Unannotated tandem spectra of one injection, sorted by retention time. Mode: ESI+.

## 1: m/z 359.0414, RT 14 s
strong (>30%): 359.042
medium (5-30%): 269.045 199.988
weak (<5%): 315.048 301.031 270.048 255.025 204.022 104.989 96.920

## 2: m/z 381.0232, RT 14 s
strong (>30%): 381.025 203.050
medium (5-30%): 323.013 309.038 255.032 206.886 199.988 191.037 82.944 80.947

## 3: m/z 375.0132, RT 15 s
strong (>30%): 375.015
medium (5-30%): 336.044 331.047 317.014 285.022 225.059 198.858 196.859
weak (<5%): 237.000 191.039

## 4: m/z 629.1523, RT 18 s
strong (>30%): 337.059
medium (5-30%): 629.155 338.062 315.079
weak (<5%): 339.062

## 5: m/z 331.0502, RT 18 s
strong (>30%): 331.052
medium (5-30%): 305.061 287.055 225.049 203.048 181.064
weak (<5%): 261.076 243.066 197.061 112.009

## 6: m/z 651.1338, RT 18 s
strong (>30%): 359.042 315.078
medium (5-30%): 651.135 403.004 360.047 316.082
weak (<5%): 337.059 301.041 269.048 203.058

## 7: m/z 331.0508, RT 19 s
strong (>30%): 331.049
medium (5-30%): 306.060 305.064 287.053 269.042 243.066 225.051
weak (<5%): 287.106 203.051 198.008

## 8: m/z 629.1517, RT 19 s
strong (>30%): 337.060
medium (5-30%): 629.150 338.065 315.078
weak (<5%): 279.056 203.077

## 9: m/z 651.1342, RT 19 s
strong (>30%): 359.043 315.079
medium (5-30%): 651.136 360.046 316.080
weak (<5%): 381.026 337.057 317.082 269.046 255.035

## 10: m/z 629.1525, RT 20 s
strong (>30%): 337.062
medium (5-30%): 629.156 338.061 315.077
weak (<5%): 339.065 279.058

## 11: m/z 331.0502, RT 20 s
strong (>30%): 331.053
medium (5-30%): 305.063 287.052 269.043 243.064 225.057 185.059
weak (<5%): 289.028 261.076 226.058

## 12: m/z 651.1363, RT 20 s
strong (>30%): 359.042 315.078
medium (5-30%): 651.132 316.083 269.049
weak (<5%): 375.011 361.048 360.049 353.033 317.084

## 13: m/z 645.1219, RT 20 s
strong (>30%): 353.030
medium (5-30%): 371.041 355.031 354.034 315.083 203.049
weak (<5%): 359.037 337.059 316.071 230.977

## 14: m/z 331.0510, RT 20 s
strong (>30%): 331.051
medium (5-30%): 305.066 287.054 225.051
weak (<5%): 279.080 251.030 243.061 199.077 181.062 146.013

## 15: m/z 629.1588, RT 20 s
strong (>30%): 337.061
medium (5-30%): 629.153 338.061 315.078
weak (<5%): 339.070 331.035 279.048 204.020

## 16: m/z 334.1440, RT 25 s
strong (>30%): 332.054 204.023 203.050 154.079
medium (5-30%): 317.038 262.093 247.076 161.052 134.021 116.986

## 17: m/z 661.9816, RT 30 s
strong (>30%): 659.987 622.025
medium (5-30%): 661.987 640.939 623.015 571.033 560.036 409.017 381.016 281.041

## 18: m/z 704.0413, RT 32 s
strong (>30%): 644.009
medium (5-30%): 649.809 645.026 578.816 524.000 505.050 375.008 352.891 203.014
weak (<5%): 550.930

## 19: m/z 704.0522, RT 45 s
strong (>30%): 644.012
medium (5-30%): 645.012 584.875 566.826 520.839 338.055 83.020
weak (<5%): 638.774 538.051 448.829

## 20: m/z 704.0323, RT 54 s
strong (>30%): 644.014
medium (5-30%): 645.019
weak (<5%): 653.492 589.005 588.838 576.805 552.661 536.786 361.015 84.081

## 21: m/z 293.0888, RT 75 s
strong (>30%): 160.058
medium (5-30%): 291.148 247.088 246.921 161.056 133.069 132.066

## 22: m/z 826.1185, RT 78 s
strong (>30%): 622.031
medium (5-30%): 736.790 633.014 623.040 553.074 477.768 460.081 411.976 189.072 188.071

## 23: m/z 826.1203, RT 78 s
strong (>30%): 622.031
medium (5-30%): 623.040 413.973 250.060 205.096 188.068 160.071 115.050
weak (<5%): 687.958 415.984

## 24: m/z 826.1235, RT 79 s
strong (>30%): 622.025
medium (5-30%): 623.056 623.028 539.996 501.042 206.102 205.095 188.066
weak (<5%): 697.960 250.061

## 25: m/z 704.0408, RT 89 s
strong (>30%): 644.009
medium (5-30%): 645.028 644.995 602.052 316.657
weak (<5%): 643.708 618.958 560.379 476.878 353.004

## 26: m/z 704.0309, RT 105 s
strong (>30%): 645.011 644.013
medium (5-30%): 522.825 522.642
weak (<5%): 687.987 619.333 528.917 453.026 285.023 149.020

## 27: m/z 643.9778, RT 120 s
strong (>30%): 642.025 616.250 597.920 528.822 468.848 441.055 414.990 378.857 376.763 134.990

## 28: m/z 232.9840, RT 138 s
strong (>30%): 232.983
medium (5-30%): 207.056 204.016 174.043 169.024 153.030 125.935
weak (<5%): 154.029

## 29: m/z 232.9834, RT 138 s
strong (>30%): 232.984 153.028
medium (5-30%): 189.008 187.026 117.998
weak (<5%): 153.007

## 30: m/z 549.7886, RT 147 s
strong (>30%): 549.787
medium (5-30%): 324.146 175.115 110.070
weak (<5%): 540.785 306.121 296.143 216.100 159.090 138.063

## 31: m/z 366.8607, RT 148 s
strong (>30%): 361.191 324.142 306.117 296.151 289.209 288.201 175.117 173.128 110.069 86.093

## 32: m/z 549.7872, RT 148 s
strong (>30%): 549.787
medium (5-30%): 296.148 110.069
weak (<5%): 325.150 324.143 306.123 251.129 175.119 159.089 138.064

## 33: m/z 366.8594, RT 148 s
strong (>30%): 296.150 288.201 175.117 110.070 86.095
medium (5-30%): 324.145 306.127 289.209 173.128 159.091

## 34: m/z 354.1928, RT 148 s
strong (>30%): 210.124 120.079
medium (5-30%): 348.189 322.185 306.160 305.159 254.160 194.127 175.115 158.094

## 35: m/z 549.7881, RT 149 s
strong (>30%): 549.788
medium (5-30%): 324.146 306.118 296.148 159.088 110.069
weak (<5%): 541.280 325.146 244.899 138.066

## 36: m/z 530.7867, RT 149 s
strong (>30%): 530.787
medium (5-30%): 522.767 522.273 509.589 368.982
weak (<5%): 523.760 449.246 403.201 402.213 157.112

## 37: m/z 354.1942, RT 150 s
strong (>30%): 254.157 210.124 175.117 120.079
medium (5-30%): 348.192 323.189 322.173 305.156 114.100 112.085

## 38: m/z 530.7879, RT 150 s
strong (>30%): 530.789
medium (5-30%): 522.289 521.779 387.902 316.909 289.188 288.361 231.993 157.107 112.087

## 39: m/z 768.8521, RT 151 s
strong (>30%): 768.851
medium (5-30%): 760.444 758.428 676.320 645.332 574.294 446.251 446.151 445.245 187.067

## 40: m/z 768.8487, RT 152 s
strong (>30%): 768.847
medium (5-30%): 742.352 646.327 645.320 632.244 575.232 446.247 445.248 313.109 145.049

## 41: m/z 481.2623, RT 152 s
strong (>30%): 481.260
medium (5-30%): 479.146 132.101 86.095
weak (<5%): 425.955 403.225 386.993 386.108 369.959 309.188

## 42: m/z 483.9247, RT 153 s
strong (>30%): 481.263 132.099 86.096
medium (5-30%): 480.749 480.300 416.231 368.917 203.058 195.092 133.106

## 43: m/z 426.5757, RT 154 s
strong (>30%): 415.192 414.181 313.180 285.135 226.151 120.079 112.111 110.071
medium (5-30%): 350.220 83.055

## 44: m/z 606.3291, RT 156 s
strong (>30%): 606.326
medium (5-30%): 550.291 549.794 477.081 454.907 437.235 282.908 251.152 169.044 166.055

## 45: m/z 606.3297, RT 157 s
strong (>30%): 606.331
medium (5-30%): 604.290 549.777 543.231 399.029 328.823 251.148 234.126 166.060 159.106

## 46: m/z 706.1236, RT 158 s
strong (>30%): 644.017
medium (5-30%): 703.896 646.012 645.009 614.698 606.832 568.661 567.998 552.680 520.281

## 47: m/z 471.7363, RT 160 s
strong (>30%): 132.100 86.095
medium (5-30%): 453.187 324.141 296.153 245.184 159.089
weak (<5%): 435.173 165.077 133.103

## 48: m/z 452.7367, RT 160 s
strong (>30%): 452.736 263.137
medium (5-30%): 370.193 350.167 312.665 299.142 264.141 262.930 157.108 117.148

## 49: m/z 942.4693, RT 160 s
strong (>30%): 942.469
medium (5-30%): 802.917 644.023 453.186 340.121 325.145 324.142 306.119 296.152 158.958

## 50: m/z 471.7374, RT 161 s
strong (>30%): 132.100 86.096
medium (5-30%): 397.690 397.188 324.145 297.149 297.127 296.151 245.182 201.120

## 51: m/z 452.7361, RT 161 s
strong (>30%): 263.138
medium (5-30%): 452.740 443.725 408.236 370.195 361.692 350.165 347.709 312.669 264.137

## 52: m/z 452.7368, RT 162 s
strong (>30%): 452.737 263.139
medium (5-30%): 370.194 361.189 350.163 347.188 312.664 264.141 237.137 120.083

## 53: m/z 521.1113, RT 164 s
strong (>30%): 521.112 345.076
medium (5-30%): 518.109 458.975 426.751 398.108 347.089 346.018 325.065 219.084

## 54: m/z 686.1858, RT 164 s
strong (>30%): 686.188
medium (5-30%): 655.322 606.299 540.270 499.755 419.238 401.202 322.180 225.093 155.081

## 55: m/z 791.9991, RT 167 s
strong (>30%): 791.995 263.137
medium (5-30%): 779.630 737.704 719.380 631.314 577.772 577.271 422.198 110.072

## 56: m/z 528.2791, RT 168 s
strong (>30%): 453.721 245.184 132.101 86.095
medium (5-30%): 444.717 406.190 324.142 316.130 251.145 234.121

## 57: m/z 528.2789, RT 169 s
strong (>30%): 132.100 86.095
medium (5-30%): 454.230 449.234 437.228 306.118 251.149 245.183 201.126 141.059

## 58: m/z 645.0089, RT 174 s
strong (>30%): 645.009 260.094 90.975
medium (5-30%): 470.340 460.138 415.871 376.028 270.977 252.875 206.941

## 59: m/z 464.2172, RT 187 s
strong (>30%): 464.218
medium (5-30%): 298.121 297.122
weak (<5%): 447.233 392.197 332.172 317.154 271.103 269.122 187.074

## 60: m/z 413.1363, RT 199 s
strong (>30%): 142.938
medium (5-30%): 413.132 201.162 160.948 144.932
weak (<5%): 325.956 254.197 222.977 198.905 142.906

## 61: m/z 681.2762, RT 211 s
strong (>30%): 429.168 299.135
medium (5-30%): 681.276 650.257 649.247 529.205 430.170 300.142 285.114 271.133

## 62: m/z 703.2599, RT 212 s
strong (>30%): 644.010
medium (5-30%): 703.258 645.011 607.289 451.147 433.003 373.108 345.112 336.070 321.116

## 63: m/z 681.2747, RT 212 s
strong (>30%): 430.172 429.164 300.136 299.138
medium (5-30%): 681.279 650.224 649.265 531.217 152.070 129.103

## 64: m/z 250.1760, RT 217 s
strong (>30%): 250.177
medium (5-30%): 176.105

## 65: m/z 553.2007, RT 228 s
strong (>30%): 553.199 377.165
medium (5-30%): 550.974 512.026 487.207 356.846 331.163 318.872 292.021 87.059

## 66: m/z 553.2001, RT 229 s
strong (>30%): 553.201
medium (5-30%): 507.225 469.024 413.188 396.929 395.186 380.307 378.168 377.171 355.090

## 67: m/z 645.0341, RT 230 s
strong (>30%): 645.033 642.267 606.208 499.534 401.187 265.221 262.947 233.102 106.946 80.946

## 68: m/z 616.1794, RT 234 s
strong (>30%): 616.179 597.269 535.204 516.745 436.914 366.328
medium (5-30%): 434.993 331.956 305.280 290.927

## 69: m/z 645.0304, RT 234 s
strong (>30%): 645.021 642.777 626.881 622.025 614.803 599.634 554.364 526.079 413.179 204.090

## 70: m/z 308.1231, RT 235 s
strong (>30%): 278.142 271.164 266.957 247.075 238.095 224.843 168.986 158.956 80.946

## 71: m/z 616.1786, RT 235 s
strong (>30%): 616.174 557.165
medium (5-30%): 559.189 558.010 498.151 288.931 254.916 216.925 212.915 199.069

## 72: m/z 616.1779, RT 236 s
strong (>30%): 616.179
medium (5-30%): 614.200 557.162 413.969
weak (<5%): 599.242 540.018 498.155 328.103 229.917 158.915

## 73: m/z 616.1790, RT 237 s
strong (>30%): 616.176
medium (5-30%): 614.187 558.171 557.162 500.147 498.151
weak (<5%): 556.179 499.145 415.986 143.048

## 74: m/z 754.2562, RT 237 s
strong (>30%): 585.271 584.264 450.113 299.136
medium (5-30%): 736.258 695.283 691.975 584.187 468.118 300.143

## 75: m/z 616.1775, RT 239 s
strong (>30%): 616.177
medium (5-30%): 614.183 557.162
weak (<5%): 557.283 497.145 443.302 436.349 373.963 248.973 137.003

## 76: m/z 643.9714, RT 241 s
strong (>30%): 622.682 597.227 540.954 509.050 459.169 453.260 437.197 433.187 370.872 163.042

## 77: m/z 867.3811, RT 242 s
strong (>30%): 453.166
medium (5-30%): 806.746 616.161 455.156 454.167 449.261 438.205 322.141 254.892 252.202

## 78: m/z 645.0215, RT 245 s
strong (>30%): 645.019 578.030 529.206 494.239 442.845 437.185 238.038 225.903 223.102 214.033

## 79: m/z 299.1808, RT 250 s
strong (>30%): 299.181
medium (5-30%): 253.170 238.125 168.943 103.112
weak (<5%): 294.976 277.982 236.170 234.002 178.024

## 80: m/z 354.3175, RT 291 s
strong (>30%): 332.305 331.304 313.291
medium (5-30%): 333.303 314.296 301.943 295.275 285.261 108.048 80.944

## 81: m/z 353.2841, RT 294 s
strong (>30%): 331.301 313.289
medium (5-30%): 349.324 332.306 295.275 231.089 129.072 125.077 121.067 80.947

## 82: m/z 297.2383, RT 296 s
strong (>30%): 297.241
medium (5-30%): 278.215 250.026 245.229 209.024 207.169 155.139 123.110 90.976 87.042

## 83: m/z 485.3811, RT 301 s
strong (>30%): 483.295 431.345 415.349 414.342 413.333 351.313 348.260 235.097 205.121 195.113

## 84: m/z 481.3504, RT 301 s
strong (>30%): 481.349
medium (5-30%): 449.371 405.327 339.252 309.245 308.257 145.103 138.095 107.086 95.084

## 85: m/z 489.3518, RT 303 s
strong (>30%): 489.347 487.357
medium (5-30%): 471.326 425.333 408.048 219.132 217.144 199.150 173.119 163.143

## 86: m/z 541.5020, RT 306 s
strong (>30%): 541.498
medium (5-30%): 525.460 523.414 509.318 481.291 385.977 314.294 271.107 265.211 226.995

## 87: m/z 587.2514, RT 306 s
strong (>30%): 553.367 544.317 531.306 511.302 426.211 355.193 301.114 299.135 143.096 80.945

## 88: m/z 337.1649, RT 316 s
strong (>30%): 337.165
medium (5-30%): 335.156 272.878 253.075 241.050 225.042 203.023 199.026 189.007 185.010

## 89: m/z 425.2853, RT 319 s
strong (>30%): 425.287
medium (5-30%): 423.295 388.284 387.321 307.237 207.137
weak (<5%): 423.341 387.963 378.360 216.921

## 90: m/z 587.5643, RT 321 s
strong (>30%): 585.401 573.450 548.443 335.289 311.214 299.139 283.099 211.081 173.139 143.012

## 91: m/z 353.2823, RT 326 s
strong (>30%): 353.284
medium (5-30%): 331.300 313.296 131.084 77.004
weak (<5%): 351.218 184.985 170.989 156.976 123.028

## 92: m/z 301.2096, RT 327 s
strong (>30%): 301.209
medium (5-30%): 258.250 240.238
weak (<5%): 292.104 259.251 241.245 239.239 129.088 95.088 85.102

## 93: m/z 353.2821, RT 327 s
strong (>30%): 353.281 331.300
medium (5-30%): 332.308 314.288 313.288 311.278 147.081 131.088 117.071 83.083

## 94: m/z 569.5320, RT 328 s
strong (>30%): 569.533
medium (5-30%): 567.451 566.577 551.526
weak (<5%): 535.331 513.303 265.211 209.089 158.178 150.135

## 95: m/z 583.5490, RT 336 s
strong (>30%): 583.548 361.229
medium (5-30%): 581.388 581.288 565.534 546.296 359.219 328.793 299.133 287.161

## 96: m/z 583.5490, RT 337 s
strong (>30%): 583.546 361.228
medium (5-30%): 580.382 566.551 541.343 478.295 382.310 217.084 181.078 158.956

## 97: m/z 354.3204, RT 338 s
strong (>30%): 354.320 331.301 313.293
medium (5-30%): 332.298 145.103 131.089 113.081 99.061 95.014 89.039

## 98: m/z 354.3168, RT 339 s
strong (>30%): 354.318 332.305 331.303
medium (5-30%): 349.321 314.303 313.292 239.228 147.086 129.068 80.946

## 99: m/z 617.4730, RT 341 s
strong (>30%): 617.480 615.460 540.008
medium (5-30%): 477.989 413.972 393.969 351.969 337.233
weak (<5%): 615.576 289.939

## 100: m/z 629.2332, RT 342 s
strong (>30%): 629.234 332.107 331.104
medium (5-30%): 626.399 586.465 344.099 343.105 279.237 133.987 121.010

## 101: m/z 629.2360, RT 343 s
strong (>30%): 331.101
medium (5-30%): 627.348 613.445 374.091 372.102 372.073 371.100 355.068 341.015 223.064

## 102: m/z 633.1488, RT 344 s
strong (>30%): 633.150
medium (5-30%): 357.065
weak (<5%): 630.230 614.364 465.385 373.098 372.105 298.092 225.058 223.071

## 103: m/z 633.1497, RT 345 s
strong (>30%): 633.151
medium (5-30%): 431.084 373.096 372.104 371.100 223.062
weak (<5%): 630.230 357.075 268.993 150.045

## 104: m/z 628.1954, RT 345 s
strong (>30%): 373.097 372.101 371.102 356.067 355.067 331.103 281.049 224.061 223.065
medium (5-30%): 299.062

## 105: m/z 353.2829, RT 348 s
strong (>30%): 353.279
medium (5-30%): 351.148 331.302 314.299 253.233 209.077 149.135 120.112 95.083 77.005

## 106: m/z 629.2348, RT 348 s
strong (>30%): 629.230 343.102 331.103
medium (5-30%): 627.464 589.372 519.436 355.059 344.103 335.212 332.102

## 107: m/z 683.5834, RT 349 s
strong (>30%): 641.184 353.281
medium (5-30%): 681.441 651.220 645.196 643.209 642.198 617.176 506.985 354.284

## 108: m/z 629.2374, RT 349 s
strong (>30%): 629.236 343.098 331.102
medium (5-30%): 627.406 626.166 590.391 391.308 332.103 196.035 137.006

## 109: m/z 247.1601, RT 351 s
strong (>30%): 124.086
medium (5-30%): 212.141 206.138 125.083 123.046 90.974

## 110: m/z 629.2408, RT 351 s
strong (>30%): 629.233 343.104 331.102
medium (5-30%): 532.521 445.119 371.095 344.102 332.109 300.105 284.081

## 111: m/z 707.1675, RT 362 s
strong (>30%): 707.170
medium (5-30%): 705.473 704.477 559.524 445.118 373.100 314.783 80.948
weak (<5%): 644.016 168.050

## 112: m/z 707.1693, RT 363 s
strong (>30%): 707.169
medium (5-30%): 355.072
weak (<5%): 447.121 373.101 372.101 371.099 358.064 301.056 225.063 223.064

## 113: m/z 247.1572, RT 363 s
strong (>30%): 124.085
medium (5-30%): 206.138 125.090
weak (<5%): 148.086 135.963

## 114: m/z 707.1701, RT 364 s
strong (>30%): 707.168
weak (<5%): 446.123 431.084 375.095 373.103 371.103 356.070 355.064 261.139 224.060

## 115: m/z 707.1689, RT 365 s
strong (>30%): 707.169
weak (<5%): 704.574 667.494 447.116 431.085 393.154 371.099 299.075 299.059 256.820

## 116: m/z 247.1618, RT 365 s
strong (>30%): 124.086
medium (5-30%): 163.966 148.085 125.083
weak (<5%): 206.136 190.036 176.853 126.092 107.963 80.944

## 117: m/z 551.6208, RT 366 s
strong (>30%): 551.627 296.262
medium (5-30%): 489.466 481.765 385.798 295.284 280.262 184.890 156.938 80.948

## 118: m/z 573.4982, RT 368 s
strong (>30%): 573.497
medium (5-30%): 442.971 380.398 369.172 325.162 303.226 181.087 133.972 103.953 90.975

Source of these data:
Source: Homo sapiens
Instrument: maXis
Study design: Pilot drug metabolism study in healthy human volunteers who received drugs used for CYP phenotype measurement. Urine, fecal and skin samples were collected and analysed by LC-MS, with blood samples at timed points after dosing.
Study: DrugMetabolism
